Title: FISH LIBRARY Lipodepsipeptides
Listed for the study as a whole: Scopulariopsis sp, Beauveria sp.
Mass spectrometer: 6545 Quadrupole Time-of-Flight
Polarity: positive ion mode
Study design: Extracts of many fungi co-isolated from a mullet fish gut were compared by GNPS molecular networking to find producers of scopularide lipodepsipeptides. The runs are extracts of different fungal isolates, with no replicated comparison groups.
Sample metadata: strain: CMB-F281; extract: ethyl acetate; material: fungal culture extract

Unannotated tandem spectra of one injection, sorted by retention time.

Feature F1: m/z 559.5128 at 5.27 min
small (0-5%): 193.1538 217.1515 223.2103 239.1440 249.1595 329.1671 394.3096 439.1677
medium (5-30%): 127.0752 457.2732 515.3129
large (30-100%): 559.5153

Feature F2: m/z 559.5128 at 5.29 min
small (0-5%): 193.0808 401.2114 406.0958 457.2686 471.3648 503.4292 515.9739
medium (5-30%): 57.0320 82.0687 515.3181
large (30-100%): 559.5165

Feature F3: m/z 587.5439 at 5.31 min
small (0-5%): 158.9713 227.1491 251.1734 270.2407 284.8226 361.1652 528.4482
large (30-100%): 587.5453

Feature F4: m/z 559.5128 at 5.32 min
small (0-5%): 81.0308 99.0797 126.0343 163.1088 243.2813 250.1923 290.0728 325.3223 457.2742 474.2736 477.3362 500.4305 515.3344 516.1614 544.5817
medium (5-30%): 90.0598 168.0739 516.3151
large (30-100%): 559.5134

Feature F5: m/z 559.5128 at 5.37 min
small (0-5%): 275.2036 301.0880 332.8620 447.0912 469.3076 515.3102 529.4441
medium (5-30%): 151.1463 184.8959
large (30-100%): 559.5128

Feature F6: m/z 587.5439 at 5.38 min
small (0-5%): 81.0715 87.0401 140.0675 173.1308 310.3147 475.1767 475.3801 548.2971 554.3868
medium (5-30%): 81.0281
large (30-100%): 587.5468

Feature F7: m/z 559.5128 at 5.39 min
small (0-5%): 217.1313 517.3187 543.4741 556.4399
medium (5-30%): 122.0910 469.3088 515.3168
large (30-100%): 559.5140

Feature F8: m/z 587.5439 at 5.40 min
small (0-5%): 59.0511 119.0535 123.0782 129.9892 175.0721 183.1393 265.0942 427.1821 435.8951
medium (5-30%): 69.0686 496.3210
large (30-100%): 587.5466

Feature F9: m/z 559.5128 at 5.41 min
small (0-5%): 109.0592 199.9367 513.3214
medium (5-30%): 104.9646 139.0838 180.1176 207.0298 283.1495 469.3222 513.3707 515.3209 515.3511
large (30-100%): 559.5126

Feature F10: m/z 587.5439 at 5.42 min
small (0-5%): 87.0436 310.3069 543.3536 561.2501 565.8945 573.3005
medium (5-30%): 136.0719
large (30-100%): 587.5466

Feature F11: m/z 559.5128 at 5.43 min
small (0-5%): 117.0650 457.2720 462.2995 516.3199 516.4963 542.5241 556.2365 557.5998
medium (5-30%): 57.0683 83.0825 95.0848 97.0982 109.1031 130.0709 515.3244 517.3115
large (30-100%): 559.5186

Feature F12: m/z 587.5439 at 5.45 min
small (0-5%): 158.9631 247.1996 299.1945 378.3109 399.2345 488.3141 515.3210 534.3228 584.4843
medium (5-30%): 67.0154 87.0433 88.0484 110.0951 123.1166
large (30-100%): 587.5472

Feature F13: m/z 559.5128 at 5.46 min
small (0-5%): 140.1432 282.2817 299.1503 427.3322 457.2682 516.3611 533.3409 544.3371
medium (5-30%): 67.0147 81.0313 138.1264 181.1022 218.1527 242.0027 285.8072 318.3175 348.0007 515.3175
large (30-100%): 559.5140

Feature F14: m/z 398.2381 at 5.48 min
small (0-5%): 295.1899 313.1762 341.0877
medium (5-30%): 85.9974 90.9752 133.0813 161.1358 186.7953 223.1135
large (30-100%): 398.2393

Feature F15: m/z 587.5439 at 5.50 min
small (0-5%): 87.0409 333.1451
medium (5-30%): 157.1030 233.0722
large (30-100%): 587.5483

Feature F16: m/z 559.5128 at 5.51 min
small (0-5%): 107.0836 109.0986 251.1893 334.9286 399.2345 410.1812 413.3963 457.2866 473.2733 497.0539 516.9477 517.2396
medium (5-30%): 87.0421 515.3151
large (30-100%): 559.5135

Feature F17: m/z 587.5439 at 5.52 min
small (0-5%): 133.0816 344.2353 475.4179 542.3943 543.3491 565.8840
medium (5-30%): 59.0578 161.0949 163.0096 565.3810
large (30-100%): 587.5508

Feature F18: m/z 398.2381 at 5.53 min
small (0-5%): 73.0283 358.1963
medium (5-30%): 95.0821 97.0794 167.1480 214.1558 385.9467
large (30-100%): 398.2381

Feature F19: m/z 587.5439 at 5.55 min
small (0-5%): 87.0458 109.1024 219.1875 248.2053 251.0189 251.1836 291.2299 311.1877 362.1703 585.2199
medium (5-30%): 57.0676 81.0286
large (30-100%): 587.5454

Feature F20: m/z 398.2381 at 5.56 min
medium (5-30%): 55.0561 146.0958 341.2931 382.2013 384.7061
large (30-100%): 398.2353

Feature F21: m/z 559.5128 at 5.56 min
small (0-5%): 210.1075 251.1942 254.1902 394.3007 403.2425 470.1774 502.4197 516.3209 555.9751
medium (5-30%): 55.0506 457.2706 515.1647 515.3156
large (30-100%): 559.5154

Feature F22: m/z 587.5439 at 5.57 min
small (0-5%): 57.0338 59.0729 67.0539 281.1723 321.2308 416.3384 503.3847 504.3512 504.4132 507.3375 545.3697 548.9924
medium (5-30%): 157.0798 247.2054 308.2894
large (30-100%): 587.5471

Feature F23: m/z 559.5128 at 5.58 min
small (0-5%): 369.2192 376.3150 399.2392 405.1772 459.2733 471.3402 516.3146 557.7781
medium (5-30%): 57.0682 83.0580 282.2887 515.3098
large (30-100%): 559.5143

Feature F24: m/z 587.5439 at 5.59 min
small (0-5%): 193.0801 309.3203 331.2050 515.3273 519.2626 559.0677 574.4000
medium (5-30%): 59.0486 285.9008 569.2593
large (30-100%): 587.5518

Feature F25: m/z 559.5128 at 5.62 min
small (0-5%): 67.0141 158.9652 198.1233 305.2529 422.3353
medium (5-30%): 71.0503 95.0103 140.0471 305.1989 313.1958 396.0943 470.3061 486.9856 515.3177
large (30-100%): 559.5166

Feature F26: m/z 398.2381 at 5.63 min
small (0-5%): 185.1307 284.2423
medium (5-30%): 83.0086 89.0552 198.1015 200.1398 283.3127 313.1872 382.2068 385.9489
large (30-100%): 398.2414

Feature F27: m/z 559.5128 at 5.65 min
small (0-5%): 182.1246 250.1669 445.8931 475.1208 516.7245 517.1447 531.3950 557.9098
medium (5-30%): 151.9706 153.0562 183.0627 194.0870 209.1221 333.1656 458.2956 492.0526 515.3195
large (30-100%): 559.5204

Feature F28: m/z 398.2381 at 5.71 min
medium (5-30%): 313.1719
large (30-100%): 398.2405

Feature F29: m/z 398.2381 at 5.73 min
small (0-5%): 81.0601 85.9951 86.0721 227.8591 269.2139 326.9589 351.2848
medium (5-30%): 175.0942 382.2191
large (30-100%): 398.2404

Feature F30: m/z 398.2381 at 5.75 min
small (0-5%): 129.9856 141.0686 150.1304 270.2201
medium (5-30%): 91.0518 121.0726 135.1179 162.1304 197.0862 202.1527 232.1029
large (30-100%): 398.2421

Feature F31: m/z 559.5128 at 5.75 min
small (0-5%): 105.0669 110.0363 154.0813 217.2045 251.2400 279.1366 291.1695 313.1620 341.0121 445.2367 469.1459 544.4916 557.4127
medium (5-30%): 443.3351 457.2701 469.3053 469.3339 513.3695 516.3121
large (30-100%): 515.3155 559.5157

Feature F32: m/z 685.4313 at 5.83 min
small (0-5%): 671.1037
large (30-100%): 685.4343

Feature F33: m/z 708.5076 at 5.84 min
small (0-5%): 157.1235 384.1378 497.2645 552.1752 552.8084 609.8159 660.9416 663.4513 664.4576
medium (5-30%): 57.0689 147.1117 383.1378 388.2823 439.2033 440.2086 552.3297 553.3301 607.3813 609.4028 673.5551
large (30-100%): 495.2631 496.2693 551.3235 608.3912

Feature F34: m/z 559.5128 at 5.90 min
small (0-5%): 324.7272 372.2360 415.2225 449.1863 473.2585 478.2721 514.3329 515.3702 533.3594 537.8574 542.4347
medium (5-30%): 59.0508 64.9753 123.0908 202.0919 457.2679 515.3208 516.3262
large (30-100%): 559.5158

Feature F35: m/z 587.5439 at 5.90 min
small (0-5%): 504.0480
large (30-100%): 587.5472

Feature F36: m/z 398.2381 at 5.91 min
small (0-5%): 91.0525 151.1169
medium (5-30%): 67.0116 85.9980 197.1364 230.1132 382.2274
large (30-100%): 398.2384

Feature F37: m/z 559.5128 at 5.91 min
small (0-5%): 188.0243 196.0838 433.0683 457.2741 513.3218 516.3326
medium (5-30%): 59.0485 138.0943 408.2198 449.1902 469.2993 514.4268
large (30-100%): 515.3132 559.5109

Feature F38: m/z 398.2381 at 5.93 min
medium (5-30%): 57.0318 71.0834 74.0320 90.9776 97.1027 113.0766 270.2137 311.2913 326.0477 330.0639
large (30-100%): 398.2417

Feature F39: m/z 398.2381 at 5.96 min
small (0-5%): 184.9841 242.9464 315.1680 384.2227
medium (5-30%): 129.9873
large (30-100%): 398.2420

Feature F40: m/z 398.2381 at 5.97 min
small (0-5%): 90.9781 132.9554 383.2046
medium (5-30%): 85.9984 92.0548 287.1528
large (30-100%): 398.2404

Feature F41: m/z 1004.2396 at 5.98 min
small (0-5%): 205.0917 345.0083 430.9300 526.9544 647.3229 719.5074 751.2170 787.5706 999.6270 1001.8267
medium (5-30%): 59.0510 83.0848 223.0746 362.9221 371.8175 463.9914 467.3144 566.9135 588.0699
large (30-100%): 1004.2465

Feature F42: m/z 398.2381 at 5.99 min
small (0-5%): 161.1149 296.1948 315.1742
medium (5-30%): 85.9958 384.9503
large (30-100%): 398.2426

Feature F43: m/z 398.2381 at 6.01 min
medium (5-30%): 73.0287 85.0978 85.9986 90.9738 91.0581 128.0873 133.0643 165.0176 293.7293
large (30-100%): 398.2425

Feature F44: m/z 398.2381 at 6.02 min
small (0-5%): 166.8855 184.9843 383.2022
medium (5-30%): 55.0566 73.0256 91.0573 95.0826 174.1201 382.2014
large (30-100%): 398.2426

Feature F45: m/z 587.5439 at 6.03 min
small (0-5%): 584.4820
large (30-100%): 587.5490

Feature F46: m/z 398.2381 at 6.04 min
small (0-5%): 357.8289
medium (5-30%): 85.9967 196.0731 313.1775 358.0797 384.2178
large (30-100%): 398.2402

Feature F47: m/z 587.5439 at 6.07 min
small (0-5%): 583.9929
large (30-100%): 587.5488

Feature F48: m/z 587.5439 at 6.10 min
small (0-5%): 559.6825
large (30-100%): 587.5461

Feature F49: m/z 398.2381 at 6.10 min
small (0-5%): 69.0733 73.0309 130.1064 146.0933 242.1851 329.1431 382.2009 383.1546
medium (5-30%): 90.9740 116.0492 233.1078
large (30-100%): 398.2393

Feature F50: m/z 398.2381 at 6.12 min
medium (5-30%): 128.9876 129.9866 149.1191 175.1337 206.1082 382.2092
large (30-100%): 398.2393

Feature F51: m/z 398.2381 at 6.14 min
small (0-5%): 316.1814
medium (5-30%): 83.0489 344.1670 382.2090 383.2169
large (30-100%): 398.2426
